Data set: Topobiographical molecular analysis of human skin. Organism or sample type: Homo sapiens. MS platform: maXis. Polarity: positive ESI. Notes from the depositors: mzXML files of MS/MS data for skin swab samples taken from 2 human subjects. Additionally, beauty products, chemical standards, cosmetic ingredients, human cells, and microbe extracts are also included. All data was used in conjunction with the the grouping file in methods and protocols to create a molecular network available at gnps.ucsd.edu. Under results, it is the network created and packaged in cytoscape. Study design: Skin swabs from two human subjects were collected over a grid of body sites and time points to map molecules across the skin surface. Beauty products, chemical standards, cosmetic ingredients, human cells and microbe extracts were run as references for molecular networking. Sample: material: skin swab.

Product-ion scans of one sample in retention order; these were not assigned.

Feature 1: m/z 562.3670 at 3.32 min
(105.0698,442), (147.0998,699), (205.1035,514), (245.0942,556), (251.1582,999), (337.1074,927), (351.1736,657), (351.2126,571)
(498.4911,657), (507.4974,428)

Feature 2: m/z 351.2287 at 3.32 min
(122.0611,702), (167.1109,675), (171.1006,702), (293.1325,891), (305.2278,648), (309.0435,756), (318.1915,621), (333.1991,999)
(349.1318,675), (349.1596,891)

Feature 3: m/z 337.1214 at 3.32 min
(130.0621,173), (143.0747,180), (145.0484,173), (164.0763,173), (189.0878,203), (226.0725,180), (263.0887,308), (302.0126,188)
(317.1319,188), (335.1846,999)

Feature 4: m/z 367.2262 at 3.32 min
(113.0682,34), (191.1110,42), (237.1440,43), (251.1249,110), (291.1585,42), (309.1631,35), (310.1725,36), (349.1950,35)
(365.1354,999), (365.1940,48)

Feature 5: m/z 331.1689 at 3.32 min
(105.0335,229), (149.0593,999), (150.0638,144), (169.0675,135), (181.0638,117), (195.1001,138), (249.0867,114), (253.1196,129)
(255.1019,202), (287.1250,240)

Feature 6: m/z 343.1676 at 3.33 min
(105.0339,871), (106.0369,211), (137.0624,107), (163.0746,999), (164.0783,232), (193.1586,93), (257.1892,138), (264.1112,100)
(293.2056,138), (311.1876,97)

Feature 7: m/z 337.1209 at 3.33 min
(104.0722,161), (127.0942,128), (133.1018,128), (149.0606,172), (183.1016,144), (189.0906,178), (191.1523,133), (280.1192,133)
(283.0956,155), (335.1822,999)

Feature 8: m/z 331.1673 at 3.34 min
(105.0331,181), (137.0579,171), (149.0599,999), (151.0811,124), (167.1032,95), (197.0667,95), (211.0754,143), (277.1749,108)
(279.1964,124), (287.1299,257)

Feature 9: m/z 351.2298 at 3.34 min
(105.0298,452), (109.0597,452), (130.9973,434), (153.0537,471), (191.0643,490), (235.0919,980), (236.1011,452), (243.0967,434)
(247.9727,434), (349.1598,999)

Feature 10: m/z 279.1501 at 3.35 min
(107.0538,280), (131.0464,280), (207.0878,356), (211.0756,999), (213.9200,286), (221.0453,286), (225.0891,377), (232.1672,685)
(237.0909,853), (261.1264,280)

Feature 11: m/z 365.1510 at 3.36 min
(143.1057,490), (165.0788,528), (173.1379,509), (189.0578,490), (243.0986,999), (251.1209,792), (293.1351,679), (345.1513,547)
(363.1729,942), (363.2095,641)

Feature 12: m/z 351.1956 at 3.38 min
(103.0753,551), (147.1032,302), (235.0931,749), (259.1360,271), (293.1398,999), (294.1400,427), (347.1323,302), (349.1461,406)
(349.1605,291), (349.1968,447)

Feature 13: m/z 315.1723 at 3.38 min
(90.0458,67), (105.0340,173), (131.0587,69), (149.0598,999), (149.1456,87), (150.0614,106), (163.1430,69), (226.1025,69)
(279.1385,116), (313.1619,349)

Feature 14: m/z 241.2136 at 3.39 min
(97.1015,197), (105.0315,183), (123.1142,279), (127.0808,177), (166.0843,190), (201.1091,224), (202.9889,190), (219.0720,190)
(225.1440,299), (239.0891,999)

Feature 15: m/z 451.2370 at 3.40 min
(111.0438,139), (155.0692,240), (173.0804,290), (217.1074,999), (218.1106,156), (261.1331,171), (345.1531,106), (389.1775,91)
(433.2068,653), (434.2108,193)

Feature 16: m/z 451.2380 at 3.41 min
(111.0445,116), (155.0707,168), (173.0810,224), (217.1075,999), (218.1109,79), (261.1335,131), (345.1548,76), (389.1796,107)
(433.2066,535), (434.2097,110)

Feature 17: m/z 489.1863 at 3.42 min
(145.0189,999), (163.0287,596), (167.0158,491), (179.1093,456), (211.0338,456), (243.0564,491), (251.0821,719), (277.1454,456)
(312.1202,473), (361.1151,701)

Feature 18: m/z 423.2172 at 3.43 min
(155.1073,65), (223.0937,999), (224.0984,118), (225.1094,79), (245.1379,77), (249.1488,99), (314.0942,72), (320.1312,65)
(324.1675,70), (421.2241,84)

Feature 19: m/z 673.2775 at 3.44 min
(128.0645,107), (140.0501,95), (151.0381,265), (181.0497,999), (182.0533,160), (199.0563,194), (313.0886,259), (343.1023,229)
(343.1570,126), (344.1033,122)

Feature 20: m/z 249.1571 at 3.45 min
(110.9827,838), (135.0726,773), (149.8531,741), (191.1084,806), (198.0225,773), (210.1475,806), (211.0680,773), (233.1681,838)
(241.0735,806), (247.1320,999)

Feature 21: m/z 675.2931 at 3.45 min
(151.0389,999), (169.0493,183), (181.0495,390), (295.0808,165), (313.0905,935), (314.0934,162), (327.1587,155), (337.1014,109)
(343.1015,196), (365.1397,194)

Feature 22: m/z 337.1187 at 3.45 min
(105.0278,406), (135.0795,406), (147.0646,423), (203.0910,440), (204.0925,440), (236.1012,593), (261.1918,423), (271.1537,440)
(297.0460,423), (335.1857,999)

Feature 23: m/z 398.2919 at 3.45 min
(103.0747,923), (117.0920,308), (129.0894,426), (133.0879,559), (147.1013,999), (173.1171,566), (177.1083,349), (221.1386,300)
(381.2475,685), (382.2495,391)

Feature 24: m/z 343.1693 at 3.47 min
(105.0343,552), (163.0751,999), (164.0759,119), (165.0559,51), (193.1230,64), (197.0862,49), (199.0928,53), (234.1194,49)
(245.1316,49), (251.0823,53)

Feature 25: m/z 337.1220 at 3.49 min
(111.0581,200), (127.0728,171), (130.0695,193), (144.0779,193), (155.1023,171), (184.0958,186), (247.0809,186), (281.1419,171)
(301.1563,171), (335.1827,999)

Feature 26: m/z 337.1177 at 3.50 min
(132.0783,175), (137.1001,168), (145.1132,190), (176.1230,226), (179.0057,182), (211.0615,204), (257.0662,255), (300.1911,175)
(328.1392,182), (335.1862,999)

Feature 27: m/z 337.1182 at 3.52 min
(129.0588,252), (136.0705,313), (189.0907,252), (217.1136,434), (232.1431,252), (303.1597,353), (319.1502,313), (321.1674,273)
(335.1349,414), (335.1834,999)

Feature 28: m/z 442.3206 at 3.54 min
(103.0753,424), (129.0903,394), (133.0868,344), (147.1015,999), (173.1180,562), (191.1264,243), (217.1413,172), (233.0788,424)
(425.2737,975), (426.2752,221)

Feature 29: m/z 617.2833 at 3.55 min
(110.0755,591), (129.1017,510), (183.1038,530), (191.1065,571), (267.1545,550), (285.1772,632), (386.7220,999), (494.2902,571)
(530.6317,612), (541.6768,530)

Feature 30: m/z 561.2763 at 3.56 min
(128.0668,966), (208.1318,933), (237.1503,866), (259.0817,866), (332.1856,866), (350.1322,866), (398.0612,866), (478.2428,966)
(480.4804,933), (542.3386,999)
